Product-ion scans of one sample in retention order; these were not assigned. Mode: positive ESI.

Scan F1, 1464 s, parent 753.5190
177.1902 386
221.2304 218
239.2404 54
265.1936 272
283.2015 68
337.3877 74
339.3208 353
353.4079 256
383.2850 486
384.3983 93
397.2877 219
398.2921 52
415.2945 156
425.4280 61
426.9594 92
441.3892 106
459.4909 89
469.4777 64
485.3488 75
489.4039 70
503.3410 999
504.4170 196
515.5820 83
533.5168 54
559.3342 91
577.6451 109
621.5363 134
647.0662 48
647.6841 108
663.7307 58
665.4718 472
666.4798 87
709.6328 365
710.5819 117
734.8337 68
735.4815 68

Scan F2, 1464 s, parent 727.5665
175.1896 77
177.0994 380
204.8435 48
219.2318 54
221.2449 261
265.3031 451
269.1769 105
309.1512 463
311.1796 54
313.3761 758
327.1785 51
353.1773 395
357.2668 844
358.4045 151
371.2481 61
397.2830 258
415.4389 107
441.3124 103
445.3221 102
459.4092 124
463.3488 125
464.3147 56
485.3832 104
489.2213 59
503.4224 999
504.3515 141
507.4603 162
533.3083 99
551.5990 83
595.5904 139
621.4199 89
639.5216 481
640.5992 126
683.6166 539
684.6225 160
709.3487 81

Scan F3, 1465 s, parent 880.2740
197.2002 46
211.0561 316
247.1642 142
339.3286 215
355.1249 44
357.2563 333
358.3755 69
373.2415 829
374.2999 232
409.4058 63
427.4177 308
428.4183 60
435.2898 48
443.3423 72
453.5104 67
505.3156 128
509.4411 105
510.5849 42
527.3759 420
528.4487 175
529.5983 79
579.0349 63
579.7440 347
597.6096 123
598.4582 107
723.5443 999
724.6213 655
725.6953 167
803.7337 616
804.7000 414
805.8297 101
859.6805 251
860.9385 306
861.7319 123
862.4919 119
863.5222 77

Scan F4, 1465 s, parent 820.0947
205.2094 32
247.1327 999
248.1432 27
265.2754 12
269.0673 25
309.3585 17
453.4023 41
519.9693 16
521.3557 30
522.3245 77
523.1484 388
524.4860 199
525.3699 228
526.4568 13
527.3774 69
543.5079 19
545.4542 41
547.5662 82
549.0964 15
549.8351 22
551.5635 11
591.4750 36
595.5560 19
601.5770 13
619.5293 59
620.4327 11
667.7231 256
729.8185 20
745.9069 13
747.6660 15
784.4438 13
801.0261 95
801.7744 288
802.6711 53
803.7408 50
817.7018 19

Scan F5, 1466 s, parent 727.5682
175.1493 64
177.2273 434
221.0701 352
223.2558 46
265.2684 332
309.2396 390
311.1769 46
313.2856 676
327.2130 40
353.2057 311
354.3727 50
357.2778 780
358.3801 134
371.3288 45
397.3122 186
401.0060 70
402.2618 52
415.4592 89
441.3735 118
459.3145 84
463.5111 136
485.4753 64
486.5242 46
503.3970 999
504.4130 184
507.5540 182
551.5525 100
577.4704 67
595.5656 108
596.7360 43
621.2868 85
639.6247 459
640.6373 112
683.5684 420
684.5662 95
709.6660 59

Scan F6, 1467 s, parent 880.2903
211.0474 355
247.1490 999
338.6683 92
339.4110 233
340.4213 102
355.3179 72
373.3021 717
374.3200 302
409.4731 124
427.4810 324
429.3761 63
435.4372 71
443.3448 136
444.4759 64
509.4236 187
520.8384 58
527.4957 504
528.5300 214
529.5223 64
579.5707 398
580.5651 139
581.5630 69
597.5302 244
598.6246 122
723.5611 798
724.6008 959
725.5822 102
726.6891 63
803.7128 823
804.7661 481
805.7744 77
859.9824 213
860.7742 140
861.6243 391
862.6310 219
863.7376 70

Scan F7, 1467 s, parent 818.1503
173.0783 40
177.2139 35
205.2203 36
247.2042 904
248.2280 48
255.1040 32
265.1698 60
283.2450 24
309.3546 40
338.8948 27
459.4733 24
499.8085 42
520.1652 76
521.0190 83
521.8451 34
523.3065 340
524.5081 115
525.4938 103
526.2692 33
545.4330 37
547.4405 114
548.5884 55
591.6388 117
595.5749 31
601.4977 34
619.4510 164
659.1535 29
678.8369 26
744.7446 45
749.1359 25
780.5833 42
781.5738 28
797.4927 42
799.0853 223
799.7902 999
800.7913 597

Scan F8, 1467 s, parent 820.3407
173.0866 13
247.2188 999
248.1635 37
249.2732 14
265.1485 14
269.1121 47
453.4072 49
520.2651 17
521.3923 22
522.0147 19
522.7330 212
523.4013 162
524.8533 417
526.1761 19
527.4970 72
543.5205 57
545.3825 134
547.5288 72
549.5770 32
551.6472 21
591.4824 37
595.3682 16
619.4892 56
639.4521 20
667.7684 266
683.9456 17
729.6505 15
747.6793 25
783.6810 15
799.8602 13
800.7539 47
801.6521 210
802.6653 38
803.7273 54
817.9794 22
818.7534 18

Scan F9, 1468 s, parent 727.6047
161.2029 117
177.1186 456
221.1927 266
223.2832 53
265.1935 442
267.3246 112
283.2569 74
309.2219 386
310.1777 68
311.1507 50
313.3357 769
353.1852 307
357.2964 950
358.3372 207
371.4423 92
397.3553 209
415.4263 48
419.4345 65
441.3284 144
463.3662 104
485.3538 86
503.4420 999
504.4147 131
507.4130 149
551.5547 111
577.1290 49
595.6191 137
596.7833 65
621.3707 90
622.4120 55
639.5478 623
640.5111 196
683.5175 617
684.5349 178
708.7416 53
709.5621 103

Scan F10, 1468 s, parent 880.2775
197.1864 70
211.0881 248
247.2008 999
338.7189 62
357.3264 360
358.3567 82
373.2936 646
407.4976 117
409.4210 67
427.4480 317
428.4728 76
443.3449 111
444.2706 62
505.3488 116
509.4141 81
510.9293 57
521.2568 122
527.3919 376
528.4092 204
529.5949 67
579.7057 226
580.7188 57
597.4539 131
607.4540 85
705.2617 54
723.5764 885
724.6389 542
725.7075 83
803.7802 596
804.8170 455
805.7325 114
859.6858 149
860.8894 198
861.5350 63
862.4034 172
863.4777 62

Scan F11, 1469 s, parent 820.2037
177.2178 10
205.1597 11
247.0681 999
248.1914 42
249.1871 11
269.1347 31
453.5079 21
507.4612 18
521.1238 21
522.1011 78
523.1785 288
524.6081 306
525.3738 121
526.3973 16
527.4694 27
543.3976 84
545.4724 109
547.3312 55
549.6533 14
575.5122 10
591.3808 34
595.7029 18
619.4028 52
667.7659 153
683.6285 18
747.8380 13
799.9623 13
800.7902 47
801.6804 168
802.7314 40
803.8079 37
817.9120 13

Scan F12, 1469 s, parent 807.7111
169.0762 31
173.1582 37
183.1545 44
197.0636 105
211.0007 256
225.0281 31
247.1477 32
280.8224 27
301.2861 23
337.3418 238
339.2808 312
340.3155 36
355.2014 83
357.3082 734
358.4216 137
373.2899 974
374.4176 150
435.4748 129
436.4982 27
453.5509 107
491.4341 28
508.7805 21
509.4308 241
510.4615 71
527.4073 809
528.5209 199
635.5526 34
653.5086 999
654.6516 355
725.5198 30
733.7262 672
734.7876 274
753.9922 24
789.7918 255
790.7476 89
791.6676 22

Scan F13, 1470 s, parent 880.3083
196.8981 37
211.1137 143
247.1223 999
337.3326 53
357.2742 165
358.3285 39
373.4000 328
374.4429 59
409.4146 41
427.4444 120
428.3026 49
443.3030 58
453.3718 42
505.5143 40
509.3339 41
521.0923 140
527.4677 236
528.4676 71
529.4949 39
578.9374 54
579.6312 106
580.7522 39
597.5334 51
598.5143 44
723.5742 651
724.5877 286
725.7308 97
803.7408 412
804.7950 223
805.7877 58
859.8782 111
860.8010 54
861.7722 56
862.6703 50
863.6393 35
877.7607 46

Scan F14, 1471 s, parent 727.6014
175.1302 46
177.1574 417
221.2217 261
223.2451 75
265.3017 364
267.3266 85
283.2116 58
309.2794 338
311.3062 80
313.2509 566
314.3763 125
327.1725 44
353.1901 309
357.2641 708
358.3929 141
397.2747 156
401.0903 61
415.4088 108
416.4422 42
441.2726 107
459.2815 61
485.3950 89
503.4769 999
504.4985 128
507.5137 117
533.3573 49
551.6099 94
577.1364 44
595.5404 159
621.3128 79
639.5826 490
640.6830 88
683.5433 449
684.6394 140
707.5454 79
708.8685 74

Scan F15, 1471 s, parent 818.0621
173.1433 15
205.2091 17
247.0510 999
248.1323 64
255.0983 15
313.3719 10
340.3692 13
381.4676 11
507.5777 26
520.1884 58
521.0455 174
522.0607 34
523.3331 150
524.4930 74
525.5481 53
545.5156 37
547.4977 34
551.5426 17
554.6356 10
575.5005 11
591.4839 17
619.3549 38
656.5349 12
739.2908 14
744.7736 12
745.6606 13
780.8359 13
781.6155 24
797.6738 15
798.8055 58
799.6642 321
800.6364 151
801.5441 30

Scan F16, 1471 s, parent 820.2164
173.1063 12
177.2232 10
247.1744 999
248.2563 40
249.1871 25
269.1598 91
293.3585 12
309.3010 13
453.4382 30
507.4206 13
520.3721 14
521.8011 59
523.0035 283
523.8673 39
524.7370 377
525.7244 41
526.9775 14
527.6178 14
543.4597 127
545.3953 121
547.4142 75
551.5136 23
591.4958 28
619.5596 31
667.7932 110
683.7418 10
800.7155 46
801.6522 124
802.6044 15
803.6592 23
817.9857 11

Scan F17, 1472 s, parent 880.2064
211.1844 280
247.1929 709
337.4017 84
357.3148 330
358.3806 71
373.2818 559
374.4284 231
407.5013 55
427.5162 234
428.4462 141
435.4927 80
443.2781 64
453.5278 69
505.4955 84
509.3627 81
520.9416 80
527.4641 417
528.5365 126
529.4572 48
579.5510 253
580.5872 71
581.5212 47
597.5481 178
599.5988 54
650.0218 52
705.8251 47
723.6183 999
724.6197 478
725.5222 82
726.3030 54
803.7365 578
804.7081 388
805.9417 72
859.7862 196
860.8008 230
861.7124 103

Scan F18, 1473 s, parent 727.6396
161.1641 96
175.1793 86
177.1385 476
204.8308 48
221.1074 332
265.1951 487
266.1730 50
267.3283 108
269.3124 84
283.1866 53
309.2332 396
310.1859 67
312.8397 70
353.2640 353
357.2903 800
358.3478 114
371.3654 69
397.3996 272
415.4593 101
441.2610 101
459.3836 85
463.5557 153
485.2549 123
503.4620 999
504.4968 141
507.5213 187
533.4579 43
551.4799 152
595.5820 88
639.5131 601
640.6302 125
683.6702 502
684.7154 117
707.5514 133
708.5735 63
709.4366 111

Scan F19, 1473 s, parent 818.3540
177.1898 13
247.1391 999
248.1378 42
339.3884 14
499.9641 13
507.5399 19
520.0106 25
520.9456 196
522.0495 84
523.3905 141
524.4417 55
525.4216 72
526.2625 19
545.5228 58
547.5528 22
551.5922 11
591.3922 14
619.3515 25
781.5479 22
799.0355 46
799.6871 169
800.6856 131
801.6464 15

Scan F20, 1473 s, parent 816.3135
173.0131 47
247.1955 999
267.3181 41
305.3139 48
339.4058 90
353.3157 32
381.2467 41
394.9853 29
407.4888 25
521.0357 163
523.3814 344
525.2766 97
531.5605 35
540.6230 34
547.4009 93
579.7138 42
615.4920 28
652.5494 37
716.2883 35
717.9427 44
749.3235 31
751.5684 55
771.6491 31
778.4994 49
779.5933 198
780.6642 144
781.6823 90
783.0634 45
790.7032 38
791.4232 32
796.5286 148
797.5262 433
798.5061 104
799.6143 271
805.2486 68
813.7546 122

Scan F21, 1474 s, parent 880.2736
211.0474 257
247.1744 999
337.4131 75
339.1476 173
340.4102 56
357.3450 343
358.3715 76
373.3062 570
374.3079 136
407.6783 108
409.0527 61
435.4116 62
443.2151 56
505.5313 78
509.5682 100
520.5174 59
521.1688 89
527.5101 340
528.4175 133
529.4584 86
579.6284 206
597.4971 132
598.6436 79
723.6140 815
724.5320 423
725.2150 133
726.0541 95
803.7234 527
804.6996 273
805.7835 98
843.7649 59
859.8054 309
860.7907 164
861.6411 137
863.4333 69
877.7415 74

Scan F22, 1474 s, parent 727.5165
175.1137 51
177.0610 348
221.1521 291
265.2329 345
269.7880 45
283.1994 59
309.3060 326
310.1006 48
313.3364 503
314.3436 103
353.3140 223
354.2883 56
357.3013 631
358.3301 136
397.3763 236
401.1320 66
415.3455 80
419.4076 55
441.3074 109
459.3737 68
485.3604 70
503.4348 999
504.4180 191
507.4408 98
508.5442 47
533.5182 49
551.4592 91
595.6306 133
596.5898 55
639.5419 416
640.5986 127
683.5402 436
684.5204 155
707.6206 192
708.5803 68
709.6223 78

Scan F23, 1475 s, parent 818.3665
173.1738 16
247.1787 999
248.1739 49
519.5938 24
520.2812 26
521.1252 236
522.2886 33
523.3306 101
524.6514 64
525.5262 54
543.5571 11
545.4638 87
547.4222 22
551.5376 10
591.4658 18
619.4418 15
798.4808 23
799.4706 155
800.6006 67
801.4954 21
816.7957 10

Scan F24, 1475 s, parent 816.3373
173.1457 21
247.0430 999
265.3133 18
337.3738 18
339.3742 25
369.2301 26
394.3836 20
418.8239 21
445.2728 18
462.3173 19
503.5613 37
504.6136 20
520.9483 231
522.2131 21
523.4239 144
524.8273 37
525.6645 41
531.5064 21
547.4470 49
603.8477 27
604.9713 17
615.1655 25
623.8374 22
628.3129 17
652.6907 16
753.5472 33
779.4058 108
780.5856 23
781.7282 26
789.7076 27
796.6931 37
797.6895 179
798.6486 105
799.7271 198
800.7643 26
813.9600 56

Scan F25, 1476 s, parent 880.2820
211.0866 210
225.1356 41
247.0632 506
338.6802 56
339.4206 177
355.3132 75
357.4148 225
373.3983 649
374.3781 190
407.4810 82
427.4365 285
436.9386 41
443.2005 109
444.4143 37
505.4905 64
509.4500 117
510.4318 38
520.6644 64
527.3947 356
528.3956 121
579.4098 279
580.5300 73
597.6470 163
598.5482 57
705.6199 50
723.6643 999
724.6877 471
725.6595 70
803.6702 490
804.7075 322
805.8115 54
859.6246 190
860.6752 135
861.6567 217
862.5252 39
877.8772 72

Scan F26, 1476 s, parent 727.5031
161.1064 148
204.9991 45
221.1533 298
265.2457 412
269.2322 145
309.2574 387
311.1901 66
313.2976 633
353.2112 428
357.2452 927
358.4067 110
371.3778 53
397.2796 323
399.2678 68
400.8990 64
415.2012 81
441.3326 188
445.2409 60
459.2780 134
463.5517 199
485.3325 78
503.3974 999
504.5042 212
507.5001 215
533.3329 65
551.3969 81
595.6657 169
596.4678 49
621.4481 100
639.4900 453
640.6230 134
683.4850 533
684.6227 151
707.6124 330
708.7271 77
709.5249 111

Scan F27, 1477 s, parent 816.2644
247.2124 999
248.7845 19
341.3897 25
443.3909 19
487.3965 20
503.4462 50
518.5645 22
520.1229 21
520.8318 106
521.4365 52
522.9371 74
523.5958 55
524.8233 83
525.4592 39
547.5074 45
548.6013 21
554.1686 31
560.6526 18
583.8072 18
591.1600 21
605.6069 42
644.8047 26
690.2601 18
752.5880 19
761.5260 22
762.7195 28
778.5151 44
779.5604 43
780.3643 59
781.4310 26
796.1118 51
797.4359 162
798.4788 113
799.5613 151
800.6065 45
813.8845 62

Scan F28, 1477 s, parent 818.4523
247.1183 999
248.2053 35
507.5120 14
519.9009 27
520.9858 241
522.1615 39
523.3032 95
524.5091 61
525.3071 44
545.5080 141
547.5159 12
591.5845 15
619.6100 22
781.5792 14
798.8981 44
799.7177 81
800.6338 32
801.5793 18

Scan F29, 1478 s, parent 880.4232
211.1037 253
247.1443 999
338.6788 55
339.3900 170
355.1715 45
357.3132 260
373.3537 581
374.3109 121
427.3563 235
428.5121 73
435.5198 52
443.4719 63
505.5180 70
509.4455 71
521.1954 88
527.5830 398
528.5477 217
579.4692 280
580.5820 144
597.6360 158
598.5826 59
607.6829 43
705.5845 44
723.5687 772
724.7202 409
725.7014 117
803.7992 496
804.7741 308
805.8271 92
859.6982 167
860.7288 166
861.6751 131
862.7590 51
863.6601 61
877.7401 71
878.7292 43

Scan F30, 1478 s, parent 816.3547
173.1692 24
247.0326 999
339.3961 10
467.5208 10
520.0831 63
520.9777 176
522.3849 24
523.2722 77
524.2903 32
525.3535 59
531.3975 11
553.4860 10
593.0064 11
593.7215 10
603.6408 16
652.7733 16
751.7800 15
765.5452 19
778.6874 18
779.6398 41
780.5440 22
781.5225 21
796.8397 39
797.7368 113
799.0454 57
799.8430 84
814.0057 17

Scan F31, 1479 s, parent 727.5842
161.1159 96
175.0936 67
177.1115 480
205.1840 65
223.2222 90
265.2072 379
269.3005 139
283.3503 96
309.2990 499
311.3295 135
314.3307 123
353.3635 537
355.3066 67
357.2390 874
358.3034 183
397.3294 188
399.3660 93
415.4467 119
441.3156 221
463.5670 156
485.2590 115
489.4152 95
503.4329 999
504.3649 127
507.5776 174
551.5584 139
577.2362 87
595.4543 156
621.4992 115
639.4961 599
640.5991 130
683.6789 502
684.6340 216
707.4653 370
708.4105 131
709.4361 122

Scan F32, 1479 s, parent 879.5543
183.1675 50
197.1958 98
211.0668 259
247.0546 921
339.1995 176
355.3680 65
357.4255 300
372.7883 57
373.4117 683
374.3511 175
407.6578 123
427.4951 260
435.4642 57
443.4645 84
453.3034 67
505.5562 139
509.4579 116
520.8400 112
527.4484 474
528.4084 194
577.6093 69
579.5393 250
580.5594 80
597.4243 171
598.5045 92
723.6464 999
724.6699 438
725.7453 62
803.5984 529
804.7031 407
805.8564 69
859.6179 229
860.6186 230
861.6251 187
862.5112 112
877.8267 65

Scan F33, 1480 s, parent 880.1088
211.0806 214
247.1321 856
338.9582 74
355.4341 45
357.2783 372
358.4214 64
373.3266 731
374.3815 144
427.3854 251
428.3902 59
443.1962 87
453.4058 51
505.5261 97
509.3661 144
520.9964 138
527.5001 458
528.5080 162
578.7878 74
579.5905 221
580.6286 74
597.6591 164
598.7103 53
705.8895 69
723.5984 999
724.6393 515
725.6298 94
803.7217 616
804.7505 320
805.8532 111
843.7266 49
859.8103 286
860.7071 132
861.6542 207
862.6375 101
863.4842 57
877.8313 119

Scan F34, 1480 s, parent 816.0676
177.0236 30
247.1281 999
311.3283 32
339.2263 47
393.2140 39
457.5505 30
503.5239 35
520.3178 53
521.0583 92
522.3200 39
523.4514 185
524.7286 31
531.4826 41
547.4023 50
549.8016 27
603.5552 34
606.5610 62
610.2731 41
623.7869 30
651.5418 28
652.8382 49
701.6647 36
751.7278 63
760.6636 26
778.9783 115
779.7214 68
780.6342 35
781.6376 37
782.7020 27
795.5480 30
797.1353 293
797.8257 108
798.7156 121
799.6593 299
800.6452 40
806.2696 32

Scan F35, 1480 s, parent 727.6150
177.0978 484
205.1969 61
221.2525 304
223.2520 62
265.2123 363
267.2636 178
283.3558 125
309.2080 522
311.3429 108
313.3343 682
353.2897 280
355.3644 83
357.3177 892
358.3037 185
371.3608 73
397.3582 263
401.1151 101
441.4116 244
445.4494 58
459.4148 84
463.4559 86
485.4125 114
503.3964 999
504.4868 168
507.5259 120
551.6552 108
577.4454 95
595.4594 77
621.4277 68
639.5042 370
640.4667 148
683.5947 512
684.6802 139
707.4704 364
708.4368 207
709.3618 213

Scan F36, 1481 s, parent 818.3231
173.0911 11
247.1067 999
248.1067 14
269.0621 11
520.0740 45
521.0305 172
522.3536 34
523.2509 64
524.0319 23
524.8969 79
543.4362 27
545.4229 141
781.0596 12
799.4462 101
800.5422 27
801.7890 15

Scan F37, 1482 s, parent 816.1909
173.1504 37
247.1543 999
294.8635 22
311.2479 28
313.0320 17
339.3804 41
348.2139 21
412.6985 17
503.4582 29
513.3826 27
520.9474 245
522.4286 54
523.3524 92
524.3948 35
525.2162 18
531.0542 18
535.3264 16
543.3597 29
547.5989 37
559.5982 23
603.8000 30
605.4887 16
652.6167 43
735.9960 20
751.7098 37
779.6602 47
780.4329 30
781.5182 45
795.8362 23
796.7969 66
797.6841 130
798.5948 118
799.6290 145
801.2067 50
807.8659 16
813.8467 42

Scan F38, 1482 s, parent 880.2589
197.2124 39
211.0806 172
247.0839 999
248.1770 63
339.2359 94
340.3359 45
355.3702 54
357.2626 203
358.4019 66
373.3256 395
374.4482 97
427.5037 149
428.4357 41
435.3462 39
453.3820 41
505.4492 36
509.4695 71
521.0147 143
522.1772 38
527.3791 260
528.3303 113
579.6266 189
580.6055 47
597.4951 85
598.4404 42
599.5256 36
723.6414 475
724.5585 332
725.5968 94
803.6511 358
804.8098 225
805.8181 73
859.7019 99
860.7878 96
861.7083 164
862.8339 46

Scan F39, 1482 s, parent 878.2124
211.1076 289
247.1759 236
339.2717 264
340.3981 57
357.2335 253
358.4203 56
373.3665 670
374.3380 95
427.4282 320
435.5150 104
453.3776 79
491.5101 46
505.4331 92
509.3154 171
510.3268 45
527.4921 999
528.5673 215
577.6946 123
578.7871 88
579.5501 293
580.5544 68
597.4775 285
598.6366 119
705.6177 107
723.6486 944
724.7147 333
725.8103 47
801.8235 58
803.0473 73
803.6913 752
804.6839 502
843.6943 56
858.9582 108
859.7003 220
860.7502 206
861.5821 100

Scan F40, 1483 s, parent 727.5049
177.1754 469
221.1499 436
223.2397 69
265.1185 578
266.1793 71
283.3239 198
309.2357 491
313.2853 668
314.3378 115
353.3308 393
357.2523 919
358.3486 155
397.2716 292
398.2581 77
401.2994 113
415.3320 144
419.4233 77
441.2887 163
459.4907 169
463.4320 123
503.3452 999
504.3651 226
507.5438 121
533.1602 73
551.4230 84
595.4237 195
596.4718 90
621.2665 79
639.5031 537
640.6232 206
683.6002 740
684.6312 193
707.4327 524
708.5349 215
709.5276 188
710.4849 105

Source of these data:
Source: Natrarchaeobius haloalkaliphilus
MS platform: LTQ XL
Preparation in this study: Freeze-dried biomass extracted by modified Bligh-Dyer, redissolved in hexane:isopropanol:water, analysed by normal-phase HPLC-ion trap MS (LTQ XL).
Run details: material: archaeal biomass lipid extract; setting: hypersaline lake isolate
Dataset: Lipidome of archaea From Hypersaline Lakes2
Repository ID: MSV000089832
